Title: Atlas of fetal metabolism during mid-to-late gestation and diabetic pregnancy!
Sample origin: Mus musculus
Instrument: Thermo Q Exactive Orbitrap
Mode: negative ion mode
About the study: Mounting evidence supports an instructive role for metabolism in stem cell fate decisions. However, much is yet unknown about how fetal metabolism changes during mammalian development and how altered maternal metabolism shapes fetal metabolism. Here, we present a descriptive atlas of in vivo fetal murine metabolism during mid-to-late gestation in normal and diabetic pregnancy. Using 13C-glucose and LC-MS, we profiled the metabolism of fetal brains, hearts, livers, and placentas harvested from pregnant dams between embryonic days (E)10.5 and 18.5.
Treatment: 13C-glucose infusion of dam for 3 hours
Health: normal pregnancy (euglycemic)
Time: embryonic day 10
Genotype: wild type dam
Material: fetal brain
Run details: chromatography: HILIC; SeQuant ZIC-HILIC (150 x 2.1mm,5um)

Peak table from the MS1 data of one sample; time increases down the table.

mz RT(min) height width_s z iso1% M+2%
155.0807 4.97 1.8e4 22 - - -
189.0387 5.03 2.2e5 22 - - -
632.1695 5.03 1.9e5 129 - - -
320.1597 5.03 1.6e5 18 1 17 -
225.0629 5.03 1.5e5 22 - - -
414.1682 5.03 9.0e4 22 1 23 -
130.0492 5.03 8.7e4 41 - - -
206.0759 5.03 3.8e4 19 - - -
126.9855 5.03 3.1e4 19 - - -
359.1226 5.03 2.8e4 28 - - -
176.0005 5.03 2.7e4 18 - - -
320.0606 5.03 2.4e4 12 - - -
155.0331 5.03 2.4e4 28 - - -
179.0195 5.03 2.2e4 15 - - -
141.0904 5.03 1.8e4 41 - - -
265.0557 5.03 1.6e4 15 - - -
429.1516 5.03 1.6e4 16 - - -
367.1159 5.03 1.4e4 19 - - -
155.0444 5.08 1.5e5 22 - - -
182.0554 5.08 5.6e4 22 - - -
284.0139 5.08 3.5e4 31 - - -
185.0202 5.08 2.8e4 22 - - -
103.9185 5.08 2.8e4 104 - - -
180.0318 5.08 2.7e4 16 - - -
184.9509 5.08 2.3e4 50 - - -
229.1065 5.08 2.2e4 44 - - -
105.0176 5.08 1.5e4 22 - - -
109.0390 5.08 1.4e4 22 - - -
346.0890 5.13 1.9e5 12 - - -
403.1100 5.13 1.4e5 16 - - -
433.1205 5.13 8.8e4 12 - - -
337.0424 5.13 8.2e4 28 1 28 -
344.0733 5.13 7.9e4 12 - - -
182.9541 5.13 7.7e4 95 - - -
316.1149 5.13 6.9e4 19 - - -
161.0073 5.13 5.7e4 25 - - -
158.0442 5.13 5.6e4 19 - - -
137.0339 5.13 5.2e4 31 - - -
368.0709 5.13 4.2e4 19 - - -
417.1261 5.13 4.1e4 12 - - -
355.0890 5.13 3.8e4 16 - - -
338.0713 5.13 3.7e4 19 - - -
437.1670 5.13 3.1e4 28 - - -
167.0333 5.13 2.7e4 28 - - -
173.1167 5.13 1.6e4 82 - - -
373.0008 5.18 1.2e5 44 - - -
293.1129 5.18 9.8e4 31 1 17 -
225.0324 5.18 8.5e4 31 - - -
420.1254 5.18 6.5e4 34 - - -
390.0784 5.18 6.2e4 34 - - -
399.1150 5.18 6.2e4 16 - - -
434.1577 5.18 4.9e4 34 - - -
325.0346 5.18 4.2e4 16 - - -
298.9615 5.18 3.9e4 19 - - -
373.0521 5.18 3.2e4 22 - - -
516.1586 5.18 3.0e4 16 - - -
459.1726 5.18 2.4e4 22 - - -
406.0709 5.18 2.4e4 19 - - -
380.9868 5.18 2.3e4 41 - - -
224.0363 5.18 2.1e4 22 - - -
184.9873 5.18 2.1e4 142 - - -
727.2459 5.18 2.0e4 16 - - -
182.9427 5.18 2.0e4 34 - - -
114.9563 5.18 1.4e4 114 - - -
155.1061 5.18 1.3e4 47 - - -
259.1286 5.23 1.6e5 31 1 12 -
199.0663 5.23 1.5e5 16 - - -
99.0068 5.23 1.2e5 12 - - -
198.9620 5.23 1.1e5 28 - - -
303.0098 5.23 8.6e4 37 - - -
80.9726 5.23 8.2e4 25 - - -
265.0082 5.23 7.8e4 34 - - -
199.0551 5.23 7.4e4 22 - - -
407.0666 5.23 6.4e4 25 - - -
190.9865 5.23 5.4e4 19 - - -
199.0191 5.23 5.4e4 22 - - -
357.0684 5.23 4.2e4 19 - - -
136.0386 5.23 4.1e4 28 - - -
129.0357 5.23 3.3e4 48 - - -
569.1614 5.23 3.2e4 101 - - -
78.9569 5.23 3.2e4 37 - - -
199.0111 5.23 3.0e4 31 - - -
89.0136 5.23 2.8e4 19 - - -
132.1012 5.23 2.7e4 28 - - -
503.0536 5.23 2.6e4 19 - - -
182.9795 5.23 2.5e4 37 - - -
437.0365 5.23 2.3e4 22 - - -
217.1067 5.23 2.3e4 54 - - -
429.0479 5.23 2.1e4 22 - - -
422.1412 5.23 2.0e4 22 - - -
184.9529 5.23 1.9e4 16 - - -
447.0889 5.23 1.8e4 12 - - -
121.0490 5.23 1.7e4 19 - - -
621.1065 5.29 1.3e5 22 1 17 -
157.0237 5.29 1.3e5 38 - - -
191.0457 5.29 8.4e4 38 - - -
610.1670 5.29 7.0e4 22 - - -
199.1082 5.29 5.3e4 31 - - -
158.0271 5.29 4.1e4 34 - - -
643.0883 5.29 3.8e4 19 - - -
